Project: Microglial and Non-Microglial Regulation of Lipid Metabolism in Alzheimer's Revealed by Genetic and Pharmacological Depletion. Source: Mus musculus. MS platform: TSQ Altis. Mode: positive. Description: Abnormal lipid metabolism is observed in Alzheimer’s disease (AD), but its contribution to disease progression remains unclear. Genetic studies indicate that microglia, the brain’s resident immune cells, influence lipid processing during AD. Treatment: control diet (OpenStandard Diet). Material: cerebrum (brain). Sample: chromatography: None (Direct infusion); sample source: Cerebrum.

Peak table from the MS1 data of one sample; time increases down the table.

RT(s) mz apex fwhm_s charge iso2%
3 671.3 1.8e5 10 - -
3 628.7 1.2e5 4 - -
4 733.3 2.8e5 6 - -
5 864.9 2.3e5 16 - -
5 652.1 1.7e5 5 - -
5 625.9 1.1e5 4 - -
6 986.5 1.4e5 4 - -
6 860.3 2.3e5 4 - -
6 947.7 2.2e5 6 - -
6 971.7 2.2e5 17 - -
6 936.2 2.1e5 8 - -
7 826.3 2.7e5 6 - -
7 639.1 2.3e5 2 - -
7 608.6 1.6e5 16 - -
9 829.8 3.2e5 8 - -
9 893.1 2.3e5 10 - -
9 911.2 2.2e5 6 - -
9 879.7 2.2e5 18 - -
9 662.3 2.1e5 11 - -
9 991.3 2.1e5 6 - -
10 974.2 2.8e5 11 - -
10 687.7 2.7e5 9 - -
10 676.6 2.7e5 12 - -
10 866.0 2.5e5 14 - -
10 870.3 2.4e5 13 - -
10 627.8 2.2e5 14 - -
10 715.1 1.9e5 14 - -
10 998.9 1.8e5 10 - -
10 619.6 1.8e5 14 - -
10 605.9 1.7e5 9 - -
10 728.4 2.8e5 19 - -
10 718.0 2.6e5 10 - -
10 902.2 2.4e5 6 - -
10 955.1 2.2e5 5 - -
10 951.6 2.0e5 7 - -
10 650.6 2.0e5 8 - -
10 927.0 1.7e5 10 - -
10 978.2 1.6e5 13 - -
11 751.0 4.3e5 4 - -
11 961.5 2.6e5 29 - -
11 648.0 2.1e5 13 - -
11 945.4 2.0e5 6 - -
11 891.8 1.4e5 6 - -
12 943.2 1.9e5 5 - -
12 620.3 1.6e5 23 - -
12 610.3 1.5e5 24 - -
13 721.2 3.4e5 10 - -
13 717.4 3.0e5 33 - -
13 872.1 2.5e5 10 - -
13 935.7 2.2e5 9 - -
13 903.9 2.1e5 4 - -
13 940.4 2.0e5 23 - -
13 883.8 1.9e5 7 - -
13 984.1 1.8e5 4 - -
13 602.5 1.8e5 11 - -
13 975.4 1.7e5 13 - -
13 664.9 1.6e5 9 - -
13 609.1 1.6e5 6 - -
13 641.8 1.5e5 4 - -
14 659.6 2.8e5 11 1 -
14 862.3 2.8e5 10 - -
14 633.6 2.7e5 6 - -
14 677.9 2.6e5 9 - -
14 668.9 2.4e5 6 - -
14 960.6 2.2e5 22 - -
14 930.1 2.0e5 15 - -
14 719.2 2.8e5 34 - -
14 988.1 2.1e5 14 - -
14 671.0 1.9e5 33 - -
14 966.4 1.8e5 31 - -
14 667.8 1.7e5 14 - -
14 638.5 1.5e5 11 - -
15 752.8 1.0e6 6 - -
15 900.5 2.9e5 18 - -
15 729.7 2.6e5 8 - -
15 941.8 2.5e5 28 - -
15 962.0 2.4e5 12 - -
15 651.0 2.2e5 7 - -
15 916.3 2.1e5 8 - -
15 614.8 1.5e5 8 - -
15 658.8 1.4e5 6 - -
15 857.9 1.4e5 6 - -
16 826.3 4.0e5 6 - -
16 914.1 2.8e5 9 - -
16 642.2 2.6e5 18 - -
16 885.1 2.4e5 10 - -
16 992.2 2.4e5 10 - -
16 873.0 2.3e5 7 - -
16 922.1 2.1e5 19 - -
16 944.8 2.1e5 14 - -
16 887.8 1.9e5 3 - -
17 750.5 6.5e5 36 - -
17 953.6 2.3e5 6 - -
17 911.6 2.3e5 22 - -
17 666.9 1.9e5 11 - -
17 960.2 1.6e5 5 - -
17 628.7 1.4e5 9 - -
18 934.6 2.5e5 13 - -
18 974.6 2.2e5 45 - -
18 989.4 2.2e5 48 - -
18 988.4 2.2e5 4 - -
18 607.8 1.8e5 19 - -
18 614.1 2.3e5 5 - -
18 932.5 2.3e5 22 - -
18 947.5 2.3e5 32 - -
18 620.6 2.2e5 8 - -
18 954.2 2.1e5 6 - -
18 993.9 2.1e5 6 - -
18 906.2 1.9e5 8 - -
18 636.0 1.6e5 42 - -
19 856.5 3.0e5 13 - -
19 996.3 2.0e5 33 - -
19 639.1 1.6e5 9 - -
20 898.3 2.8e5 5 - -
20 745.2 2.3e5 11 - -
21 613.2 2.7e5 6 - -
21 941.2 2.6e5 16 - -
21 937.8 2.3e5 52 - -
21 874.9 2.2e5 18 1 -
21 938.6 2.2e5 8 - -
21 874.1 2.1e5 19 - -
21 980.0 1.8e5 30 - -
21 658.1 1.5e5 12 - -
22 730.2 3.6e5 10 - -
22 925.7 2.2e5 6 - -
22 987.9 2.1e5 4 - -
22 973.7 2.0e5 10 - -
22 643.2 1.7e5 13 - -
22 689.1 2.3e5 8 - -
22 613.5 2.2e5 30 - -
22 975.5 2.1e5 34 - -
22 901.2 2.0e5 9 - -
23 748.9 5.6e5 29 - -
23 895.7 2.8e5 13 - -
23 921.4 2.6e5 18 - -
23 904.8 2.5e5 8 - -
23 887.0 2.2e5 7 - -
23 906.7 2.2e5 18 - -
23 986.9 1.9e5 16 - -
23 911.1 1.9e5 8 - -
23 617.8 1.9e5 6 - -
23 981.8 1.8e5 15 - -
23 712.1 1.7e5 13 - -
23 638.7 1.3e5 3 - -
24 867.3 3.8e5 16 - -
24 879.0 2.1e5 9 - -
25 746.8 7.8e5 8 - -
25 859.1 2.7e5 14 - -
25 885.5 2.6e5 18 - -
25 918.6 2.5e5 26 - -
25 929.3 2.1e5 26 - -
25 924.0 2.1e5 20 - -
25 951.1 1.9e5 7 - -
25 659.2 1.8e5 14 - -
25 622.0 1.7e5 8 - -
25 662.8 1.6e5 24 - -
26 827.5 3.3e5 38 - -
26 888.9 2.1e5 12 - -
26 973.5 2.1e5 22 - -
26 606.8 1.5e5 20 - -
26 778.3 6.2e5 6 - -
26 744.3 2.7e5 10 - -
26 957.4 2.3e5 27 - -
27 998.9 2.5e5 34 - -
27 866.3 2.3e5 10 - -
27 905.5 2.2e5 10 - -
27 661.3 2.1e5 4 - -
27 640.1 1.6e5 22 - -
27 651.8 1.5e5 6 - -
28 984.8 2.8e5 6 - -
28 669.2 2.7e5 6 - -
28 919.2 2.5e5 15 - -
28 893.2 2.4e5 11 - -
28 894.8 2.3e5 19 - -
28 942.3 1.6e5 6 - -
28 638.5 1.2e5 11 - -
29 876.6 2.8e5 72 - -
29 935.1 2.4e5 30 - -
29 974.1 2.0e5 18 - -
30 689.2 2.6e5 6 - -
30 715.7 2.5e5 6 - -
30 944.6 2.2e5 23 - -
30 618.1 2.2e5 8 - -
30 902.2 2.1e5 12 - -
30 975.0 2.1e5 13 - -
30 967.5 2.0e5 18 - -
30 639.7 1.9e5 14 - -
30 622.9 1.7e5 8 - -
30 627.2 1.7e5 8 - -
30 636.9 1.6e5 22 - -
30 610.9 1.1e5 8 - -
30 731.5 4.6e5 32 - -
30 907.1 2.3e5 8 - -
30 968.0 2.1e5 26 - -
30 619.3 1.9e5 37 - -
30 608.0 1.3e5 18 - -
31 749.6 6.0e5 10 - -
31 690.5 3.7e5 10 - -
31 914.6 3.0e5 7 1 -
31 878.5 2.8e5 27 - -
31 865.6 2.7e5 10 - -
31 950.8 2.6e5 7 - -
31 948.3 2.6e5 30 - -
31 718.7 2.6e5 8 - -
31 980.6 2.3e5 13 - -
31 960.6 2.3e5 5 - -
31 873.2 2.2e5 8 - -
31 964.0 2.1e5 12 - -
31 909.9 2.1e5 6 - -
32 888.0 2.5e5 17 - -
32 946.8 2.4e5 31 - -
32 647.0 2.3e5 20 - -
32 922.6 2.3e5 61 - -
32 967.1 2.0e5 31 - -
32 717.9 1.9e5 6 - -
32 639.3 1.9e5 12 - -
32 665.7 1.7e5 20 - -
32 713.9 1.6e5 10 - -
33 687.5 3.2e5 42 - -
33 896.1 2.9e5 6 1 -
33 866.5 2.6e5 38 - -
33 978.5 2.4e5 17 - -
33 727.9 2.3e5 7 - -
33 924.5 2.3e5 28 - -
33 856.9 2.2e5 6 - -
33 649.6 2.1e5 19 - -
33 612.2 1.3e5 27 - -
34 857.5 3.0e5 47 - -
34 885.1 2.8e5 8 - -
34 976.6 2.3e5 16 - -
34 621.6 2.3e5 5 - -
34 884.3 2.2e5 4 - -
34 971.5 2.2e5 7 - -
34 986.8 2.0e5 10 - -
34 615.8 1.9e5 5 - -
34 951.0 1.7e5 14 - -
34 732.7 3.0e5 5 - -
34 903.6 2.7e5 22 1 -
34 892.6 2.6e5 37 - -
34 955.5 2.5e5 12 - -
34 965.9 2.1e5 20 - -
34 937.4 2.0e5 15 - -
34 605.1 2.0e5 20 - -
34 671.4 1.7e5 19 - -
34 628.0 1.6e5 8 - -
35 731.9 2.8e5 7 - -
35 920.8 2.5e5 38 - -
35 939.2 2.4e5 39 - -
35 979.8 2.3e5 10 - -
35 601.8 2.1e5 11 - -
35 715.0 2.0e5 10 1 -
35 943.2 2.0e5 28 - -
35 661.1 1.9e5 9 - -
35 703.6 1.9e5 9 - -
36 899.8 3.4e5 11 - -
36 927.2 2.3e5 9 - -
36 645.2 2.3e5 18 - -
36 949.5 2.2e5 69 - -
36 901.9 1.8e5 6 - -
36 930.1 1.7e5 10 - -
37 914.0 4.3e5 11 - -
37 874.6 3.4e5 34 - -
37 718.4 2.5e5 25 - -
37 965.4 2.2e5 11 - -
37 956.1 2.2e5 9 - -
37 962.8 2.1e5 39 - -
37 600.9 1.8e5 6 - -
37 686.1 1.7e5 5 - -
37 623.8 1.1e5 6 - -
38 746.7 7.9e5 13 - -
38 730.2 3.6e5 6 - -
38 906.6 2.8e5 16 - -
38 962.3 2.4e5 27 - -
38 980.2 2.0e5 15 - -
38 690.9 2.7e5 10 - -
38 992.9 1.9e5 34 - -
38 988.8 1.5e5 16 - -
38 642.9 1.4e5 14 - -
38 609.7 1.4e5 7 - -
39 864.2 2.2e5 5 - -
40 884.7 2.9e5 44 - -
40 897.3 2.8e5 16 - -
40 916.0 2.6e5 10 - -
40 991.0 2.4e5 14 - -
40 718.8 2.3e5 10 - -
40 961.9 2.1e5 15 - -
40 959.9 2.1e5 14 - -
40 965.8 1.9e5 3 - -
40 958.9 1.5e5 4 - -
41 618.0 2.4e5 3 - -
41 869.4 2.3e5 8 - -
41 895.7 2.3e5 6 - -
41 977.6 2.1e5 9 - -
41 634.0 1.6e5 8 - -
42 710.8 5.5e5 15 - -
42 828.4 4.4e5 18 - -
42 707.6 3.2e5 14 - -
42 891.0 2.6e5 43 - -
42 970.5 2.6e5 44 - -
42 982.3 2.3e5 51 - -
42 931.7 2.2e5 31 - -
42 968.6 2.0e5 6 - -
42 609.4 1.6e5 15 - -
42 826.3 3.3e5 20 - -
42 867.1 2.8e5 12 - -
42 824.0 2.8e5 8 - -
42 939.9 2.2e5 27 - -
42 980.7 2.0e5 21 - -
42 858.0 2.0e5 6 - -
42 717.8 1.9e5 6 - -
42 636.6 1.2e5 6 - -
42 626.5 9.6e4 6 - -
43 868.7 3.0e5 24 - -
43 870.2 2.4e5 21 - -
43 920.2 2.4e5 17 - -
43 903.2 2.3e5 17 - -
43 875.0 2.3e5 29 - -
43 677.5 2.2e5 8 - -
43 997.6 2.2e5 9 - -
43 955.6 2.1e5 16 - -
43 630.6 1.8e5 47 - -
43 638.9 1.4e5 18 - -
44 750.2 5.0e5 12 - -
44 983.9 3.0e5 16 1 -
44 917.7 2.3e5 48 - -
45 901.6 3.6e5 15 - -
45 956.5 2.2e5 18 1 -
45 633.1 2.0e5 22 - -
45 629.0 1.7e5 10 - -
45 628.2 1.6e5 11 - -
45 664.0 1.6e5 14 - -
45 851.3 1.6e5 5 - -
46 915.3 2.6e5 11 - -
46 871.2 2.5e5 6 - -
46 988.4 2.3e5 29 - -
46 909.0 2.0e5 26 - -
46 666.6 1.6e5 15 - -
46 634.7 1.4e5 11 - -
47 917.3 2.4e5 12 - -
47 978.8 2.1e5 14 - -
47 622.8 1.9e5 7 - -
47 627.2 1.7e5 59 - -
47 685.1 1.6e5 25 - -
47 728.7 2.6e5 40 - -
47 715.6 2.5e5 21 - -
47 985.6 2.4e5 5 1 -
47 884.0 2.3e5 28 - -
47 971.2 2.3e5 23 - -
47 896.0 2.3e5 9 - -
47 925.0 2.1e5 7 - -
47 963.6 2.1e5 16 - -
47 676.6 2.0e5 13 - -
47 668.5 1.9e5 27 - -
47 643.5 1.6e5 16 - -
48 688.5 2.5e5 18 - -
48 971.9 2.5e5 14 - -
48 941.8 2.4e5 4 - -
48 716.2 2.3e5 10 - -
48 938.9 2.3e5 51 - -
48 706.6 2.1e5 14 - -
48 720.7 2.0e5 17 - -
48 613.8 1.7e5 21 - -
49 710.5 7.5e5 26 - -
49 748.9 3.7e5 10 - -
49 645.6 2.9e5 47 - -
49 729.6 2.7e5 34 - -
49 927.1 2.3e5 12 - -
49 663.5 2.2e5 9 - -
49 966.6 2.1e5 13 - -
49 670.5 2.1e5 16 - -
49 637.5 2.0e5 40 - -
49 928.9 2.0e5 25 - -
49 981.1 1.8e5 10 - -
49 714.0 1.8e5 10 - -
49 614.6 1.8e5 8 - -
49 660.5 1.6e5 17 - -
50 862.9 2.9e5 8 - -
50 903.7 2.6e5 25 - -
50 941.0 2.5e5 8 - -
50 990.2 2.2e5 24 - -
50 996.7 2.1e5 40 - -
50 732.9 1.8e5 4 - -
50 947.2 1.8e5 20 - -
50 642.6 1.7e5 19 - -
50 641.6 1.5e5 19 - -
50 655.7 1.5e5 8 - -
50 611.5 1.4e5 15 - -
50 636.3 1.4e5 10 - -
51 873.7 2.6e5 8 - -
51 876.0 2.1e5 18 - -
51 977.7 2.0e5 16 - -
51 987.9 2.0e5 31 - -
51 910.2 1.8e5 7 - -
51 644.6 1.4e5 21 - -
51 968.9 2.6e5 46 - -
51 975.0 2.5e5 17 - -
51 905.5 2.4e5 14 - -
51 925.2 2.1e5 22 - -
51 947.9 2.0e5 6 - -
51 645.2 1.6e5 10 - -
